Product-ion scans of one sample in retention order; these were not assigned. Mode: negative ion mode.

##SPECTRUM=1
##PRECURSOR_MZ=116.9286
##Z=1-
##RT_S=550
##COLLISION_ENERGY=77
M/Z        RA
=====================
59.0139    2
73.0295    1
99.9258    30
116.9286   100

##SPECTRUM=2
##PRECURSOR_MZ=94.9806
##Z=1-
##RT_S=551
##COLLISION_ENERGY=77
M/Z        RA
=====================
41.9985    2
59.9673    2
75.9622    4
76.9700    100
94.9806    77

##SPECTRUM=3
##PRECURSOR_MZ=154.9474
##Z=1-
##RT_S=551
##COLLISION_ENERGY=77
M/Z        RA
=====================
59.0139    50
76.9701    23
78.9590    1
94.9806    3
154.9474   100

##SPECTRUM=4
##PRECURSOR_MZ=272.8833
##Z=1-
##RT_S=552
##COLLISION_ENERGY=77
M/Z        RA
=====================
76.9700    2
99.9258    35
116.9286   100
177.9030   2
236.8617   2
254.8723   3
272.8833   15

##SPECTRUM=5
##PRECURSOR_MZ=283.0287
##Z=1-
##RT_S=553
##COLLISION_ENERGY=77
M/Z        RA
=====================
59.0139    100
78.9591    25
135.9455   4
157.0357   12
200.9544   12
201.0256   97
202.0137   2
271.8767   3

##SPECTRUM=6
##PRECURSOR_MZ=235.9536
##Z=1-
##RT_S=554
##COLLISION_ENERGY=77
M/Z        RA
=====================
59.0139    2
61.9883    100
121.0408   2

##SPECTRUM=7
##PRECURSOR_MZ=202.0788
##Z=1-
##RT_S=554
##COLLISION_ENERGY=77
M/Z        RA
=====================
59.0139    100
78.9592    4
127.9085   3
159.0334   4

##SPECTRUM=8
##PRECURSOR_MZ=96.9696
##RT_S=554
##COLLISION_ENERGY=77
M/Z        RA
=====================
78.9591    100
79.9574    7
96.9696    46

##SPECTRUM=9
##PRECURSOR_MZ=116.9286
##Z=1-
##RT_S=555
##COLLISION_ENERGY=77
M/Z        RA
=====================
59.0139    3
71.0503    1
73.0296    2
99.9258    34
100.9261   1
116.9287   100

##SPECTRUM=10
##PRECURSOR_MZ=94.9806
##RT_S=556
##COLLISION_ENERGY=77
M/Z        RA
=====================
75.9621    2
76.9701    100
94.9806    73

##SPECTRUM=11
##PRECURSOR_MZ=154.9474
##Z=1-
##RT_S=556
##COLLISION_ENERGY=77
M/Z        RA
=====================
59.0138    48
76.9700    19
78.9590    1
94.9806    4
154.9474   100

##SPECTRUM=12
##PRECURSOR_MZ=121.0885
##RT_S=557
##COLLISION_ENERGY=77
M/Z        RA
=====================
40.9219    1
78.9667    2
93.0345    2
121.0886   100

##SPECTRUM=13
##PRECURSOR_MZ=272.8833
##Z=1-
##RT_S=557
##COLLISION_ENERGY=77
M/Z        RA
=====================
76.9701    3
99.9258    37
116.9286   100
154.9476   3
177.9032   2
236.8615   2
254.8724   5
272.8835   16

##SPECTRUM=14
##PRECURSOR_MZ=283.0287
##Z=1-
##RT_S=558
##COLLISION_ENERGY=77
M/Z        RA
=====================
59.0139    100
78.9591    20
99.9345    2
100.8831   3
135.9452   5
157.0359   9
159.0146   3
182.1261   2
200.9451   3
200.9545   11
201.0255   80
247.7392   2

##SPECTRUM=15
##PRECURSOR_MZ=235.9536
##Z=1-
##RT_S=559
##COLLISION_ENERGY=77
M/Z        RA
=====================
61.9883    100
121.0409   2

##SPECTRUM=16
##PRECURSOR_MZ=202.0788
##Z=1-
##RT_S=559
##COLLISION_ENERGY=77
M/Z        RA
=====================
59.0138    100
60.0172    3
61.9884    4
89.8653    3
122.0627   3
137.9408   6
159.0333   5
174.2256   3
178.7916   3

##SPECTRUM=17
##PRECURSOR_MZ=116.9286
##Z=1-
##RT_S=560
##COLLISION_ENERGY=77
M/Z        RA
=====================
59.0139    2
73.0296    1
99.9258    30
116.9287   100

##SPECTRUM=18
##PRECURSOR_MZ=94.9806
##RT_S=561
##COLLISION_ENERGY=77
M/Z        RA
=====================
59.9674    3
75.9622    3
76.9701    100
94.9807    71

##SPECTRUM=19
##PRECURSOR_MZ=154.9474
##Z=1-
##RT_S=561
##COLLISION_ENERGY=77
M/Z        RA
=====================
59.0139    47
76.9700    22
78.9592    2
94.9805    3
154.9474   100

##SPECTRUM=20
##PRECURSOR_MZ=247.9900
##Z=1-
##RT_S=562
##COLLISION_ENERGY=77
M/Z        RA
=====================
61.9884    100
78.9590    7
113.1079   4
238.8613   5

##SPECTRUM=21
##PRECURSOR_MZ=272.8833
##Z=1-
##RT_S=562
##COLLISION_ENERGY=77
M/Z        RA
=====================
99.9258    37
116.9285   100
177.9030   3
236.8618   2
254.8720   4
272.8832   14

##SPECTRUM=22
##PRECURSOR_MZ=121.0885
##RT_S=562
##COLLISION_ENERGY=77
M/Z        RA
=====================
91.9724    2
97.8695    2
121.0885   100

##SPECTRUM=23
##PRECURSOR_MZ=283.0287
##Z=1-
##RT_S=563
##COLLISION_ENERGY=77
M/Z        RA
=====================
59.0139    100
78.9591    20
87.8858    2
117.9887   2
121.9818   2
135.9451   3
157.0357   13
159.0149   3
159.9625   2
175.1819   2
200.9549   9
201.0257   89
277.9937   2

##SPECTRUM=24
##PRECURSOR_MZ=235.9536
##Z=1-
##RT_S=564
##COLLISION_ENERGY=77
M/Z        RA
=====================
61.9884    100
121.0408   3

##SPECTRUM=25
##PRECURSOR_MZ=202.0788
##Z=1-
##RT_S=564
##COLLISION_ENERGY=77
M/Z        RA
=====================
53.0497    3
59.0139    100
114.9361   3
123.0478   3
137.9410   6
159.0333   6
174.9930   3

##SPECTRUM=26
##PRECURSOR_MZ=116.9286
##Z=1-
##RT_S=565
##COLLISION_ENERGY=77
M/Z        RA
=====================
59.0139    3
73.0296    1
99.9259    28
100.9262   1
116.9287   100

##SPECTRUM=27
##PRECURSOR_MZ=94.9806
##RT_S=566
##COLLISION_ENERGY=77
M/Z        RA
=====================
59.9672    2
75.9623    3
76.9701    100
94.9807    79

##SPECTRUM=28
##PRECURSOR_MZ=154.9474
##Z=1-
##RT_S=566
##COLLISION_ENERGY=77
M/Z        RA
=====================
59.0138    45
76.9701    20
78.9591    2
94.9806    3
154.9474   100

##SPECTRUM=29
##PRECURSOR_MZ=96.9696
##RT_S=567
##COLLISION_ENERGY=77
M/Z        RA
=====================
78.9591    100
79.9575    9
96.9696    50

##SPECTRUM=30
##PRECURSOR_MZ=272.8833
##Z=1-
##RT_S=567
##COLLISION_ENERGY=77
M/Z        RA
=====================
76.9700    2
99.9258    35
116.9286   100
154.9476   2
177.9029   2
236.8613   2
254.8716   3
272.8833   15

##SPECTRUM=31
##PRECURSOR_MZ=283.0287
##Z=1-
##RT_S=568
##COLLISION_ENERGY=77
M/Z        RA
=====================
50.0806    2
59.0139    100
78.9590    22
135.9454   5
139.0874   2
157.0359   8
179.7831   2
200.9443   4
200.9550   12
201.0255   78

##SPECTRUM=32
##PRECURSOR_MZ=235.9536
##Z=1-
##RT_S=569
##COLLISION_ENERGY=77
M/Z        RA
=====================
59.0139    2
61.9884    100
121.0408   3

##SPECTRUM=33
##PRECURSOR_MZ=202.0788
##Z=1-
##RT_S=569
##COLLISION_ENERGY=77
M/Z        RA
=====================
55.0258    3
59.0139    100
72.0486    2
87.0506    3
122.8872   2
137.9408   2
159.0335   4

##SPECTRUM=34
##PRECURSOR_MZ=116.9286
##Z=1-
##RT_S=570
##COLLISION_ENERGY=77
M/Z        RA
=====================
59.0139    2
73.0295    1
99.9258    30
116.9287   100

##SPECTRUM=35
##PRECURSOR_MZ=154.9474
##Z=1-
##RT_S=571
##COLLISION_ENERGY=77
M/Z        RA
=====================
59.0139    43
76.9701    21
78.9591    1
94.9806    3
154.9475   100

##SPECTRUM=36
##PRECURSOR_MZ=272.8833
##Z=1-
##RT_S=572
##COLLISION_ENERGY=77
M/Z        RA
=====================
76.9700    2
99.9258    39
116.9286   100
154.9475   3
177.9029   2
254.8724   4
272.8833   15

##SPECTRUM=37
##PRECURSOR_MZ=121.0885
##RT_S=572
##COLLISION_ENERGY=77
M/Z        RA
=====================
45.9711    2
94.0299    3
107.0623   2
121.0886   100

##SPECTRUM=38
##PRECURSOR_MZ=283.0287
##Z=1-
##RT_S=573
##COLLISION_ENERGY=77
M/Z        RA
=====================
59.0138    100
78.9591    22
105.9084   2
135.9450   2
140.0938   2
157.0360   9
200.9445   4
200.9550   11
201.0255   85

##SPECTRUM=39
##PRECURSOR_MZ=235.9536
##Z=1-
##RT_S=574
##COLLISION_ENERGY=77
M/Z        RA
=====================
59.0139    2
61.9884    100
121.0406   2

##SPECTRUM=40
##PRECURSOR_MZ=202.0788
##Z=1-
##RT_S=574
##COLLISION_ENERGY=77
M/Z        RA
=====================
59.0139    100
75.0100    3
137.9410   6
159.0334   5

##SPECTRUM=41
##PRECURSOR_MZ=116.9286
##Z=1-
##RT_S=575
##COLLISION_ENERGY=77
M/Z        RA
=====================
59.0139    3
73.0296    1
99.9258    31
116.9287   100

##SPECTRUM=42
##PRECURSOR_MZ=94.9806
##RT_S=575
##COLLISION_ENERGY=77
M/Z        RA
=====================
75.9622    3
76.9701    100
94.9806    76

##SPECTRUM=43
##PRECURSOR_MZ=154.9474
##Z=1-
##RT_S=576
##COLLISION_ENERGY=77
M/Z        RA
=====================
59.0138    46
76.9701    22
78.9590    1
94.9806    4
154.9474   100

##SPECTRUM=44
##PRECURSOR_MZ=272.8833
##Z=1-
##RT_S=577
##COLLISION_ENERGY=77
M/Z        RA
=====================
99.9258    35
116.9286   100
154.9475   2
177.9032   3
236.8615   2
254.8723   4
272.8834   15

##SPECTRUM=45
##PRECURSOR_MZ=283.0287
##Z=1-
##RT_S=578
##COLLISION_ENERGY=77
M/Z        RA
=====================
59.0139    100
65.8958    2
78.9591    19
86.9830    2
135.9454   3
157.0360   9
200.9442   4
200.9548   11
201.0255   82

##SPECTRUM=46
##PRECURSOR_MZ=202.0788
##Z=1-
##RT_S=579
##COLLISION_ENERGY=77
M/Z        RA
=====================
59.0138    100
60.0173    5
68.9464    3
115.1473   3
137.9408   7
156.9531   3
159.0331   5
200.0207   3

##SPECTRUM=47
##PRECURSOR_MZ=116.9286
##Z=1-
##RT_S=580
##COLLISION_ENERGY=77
M/Z        RA
=====================
59.0138    2
73.0296    2
99.9258    31
116.9286   100

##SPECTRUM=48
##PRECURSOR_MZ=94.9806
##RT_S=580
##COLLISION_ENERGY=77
M/Z        RA
=====================
59.9674    3
75.9623    3
76.9701    100
94.9806    72

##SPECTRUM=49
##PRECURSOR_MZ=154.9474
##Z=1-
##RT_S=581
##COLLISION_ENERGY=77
M/Z        RA
=====================
59.0138    50
76.9701    22
78.9590    1
94.9807    3
154.9474   100

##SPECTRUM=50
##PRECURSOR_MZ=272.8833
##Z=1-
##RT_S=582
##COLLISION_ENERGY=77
M/Z        RA
=====================
76.9701    3
99.9258    37
116.9286   100
154.9473   3
177.9029   2
254.8718   3
272.8834   14

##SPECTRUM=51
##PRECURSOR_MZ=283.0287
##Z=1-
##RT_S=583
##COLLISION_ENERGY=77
M/Z        RA
=====================
56.0028    2
59.0138    100
66.0863    2
78.9590    20
84.0863    2
117.0962   2
135.9454   4
157.0361   10
200.9547   9
201.0255   88

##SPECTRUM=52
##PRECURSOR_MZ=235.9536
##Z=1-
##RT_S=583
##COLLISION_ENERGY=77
M/Z        RA
=====================
61.9883    100
121.0409   3

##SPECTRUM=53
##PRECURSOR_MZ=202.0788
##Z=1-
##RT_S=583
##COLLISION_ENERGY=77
M/Z        RA
=====================
59.0138    100
60.0173    3
78.9589    3
99.1308    3
137.9409   5
159.0334   4

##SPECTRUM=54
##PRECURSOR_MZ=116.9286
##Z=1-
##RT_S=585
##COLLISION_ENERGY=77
M/Z        RA
=====================
59.0139    2
73.0296    1
99.9258    32
116.9287   100

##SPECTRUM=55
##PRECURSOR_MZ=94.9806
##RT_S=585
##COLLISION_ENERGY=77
M/Z        RA
=====================
59.9672    3
75.9623    3
76.9701    100
94.9806    65

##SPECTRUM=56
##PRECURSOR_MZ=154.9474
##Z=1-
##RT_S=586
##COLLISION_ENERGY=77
M/Z        RA
=====================
59.0138    47
76.9700    23
78.9590    1
94.9805    3
154.9474   100

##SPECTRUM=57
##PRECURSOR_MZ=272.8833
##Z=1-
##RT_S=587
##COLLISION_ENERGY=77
M/Z        RA
=====================
76.9700    2
99.9258    35
116.9286   100
154.9473   3
177.9033   3
254.8721   3
272.8833   17

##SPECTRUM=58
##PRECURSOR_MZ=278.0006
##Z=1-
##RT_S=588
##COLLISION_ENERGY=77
M/Z        RA
=====================
61.9883    100
78.9592    6
79.0848    2
177.9294   3

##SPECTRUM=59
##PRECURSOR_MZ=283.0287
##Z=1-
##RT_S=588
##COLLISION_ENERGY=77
M/Z        RA
=====================
59.0138    100
77.0676    3
78.9590    24
88.0581    3
135.9454   5
157.0359   10
159.0152   3
166.1530   3
176.1679   2
200.9446   4
200.9550   10
201.0255   92
258.2599   3

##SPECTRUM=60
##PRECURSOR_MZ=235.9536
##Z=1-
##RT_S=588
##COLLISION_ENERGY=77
M/Z        RA
=====================
59.0138    2
61.9884    100
121.0410   3

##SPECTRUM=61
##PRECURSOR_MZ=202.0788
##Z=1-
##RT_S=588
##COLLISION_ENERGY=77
M/Z        RA
=====================
59.0139    100
137.9409   4
154.8367   3
159.0333   6
161.0124   3

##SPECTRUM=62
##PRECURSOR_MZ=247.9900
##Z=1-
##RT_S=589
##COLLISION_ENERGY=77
M/Z        RA
=====================
61.9884    100
62.9870    4
71.0067    4
145.1335   5
207.0332   5

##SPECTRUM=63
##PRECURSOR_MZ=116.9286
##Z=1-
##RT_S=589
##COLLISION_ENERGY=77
M/Z        RA
=====================
59.0139    4
73.0296    1
99.9258    30
116.9287   100

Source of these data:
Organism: Mus musculus
Instrument: Thermo orbitrap exploris 240
Study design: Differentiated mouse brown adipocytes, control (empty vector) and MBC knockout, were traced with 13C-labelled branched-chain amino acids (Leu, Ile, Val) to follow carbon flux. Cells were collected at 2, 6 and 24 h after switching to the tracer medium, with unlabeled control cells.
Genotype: MBC knockout
Treatment: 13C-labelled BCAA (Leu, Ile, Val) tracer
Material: differentiated brown adipocytes
Time: 2 h
Run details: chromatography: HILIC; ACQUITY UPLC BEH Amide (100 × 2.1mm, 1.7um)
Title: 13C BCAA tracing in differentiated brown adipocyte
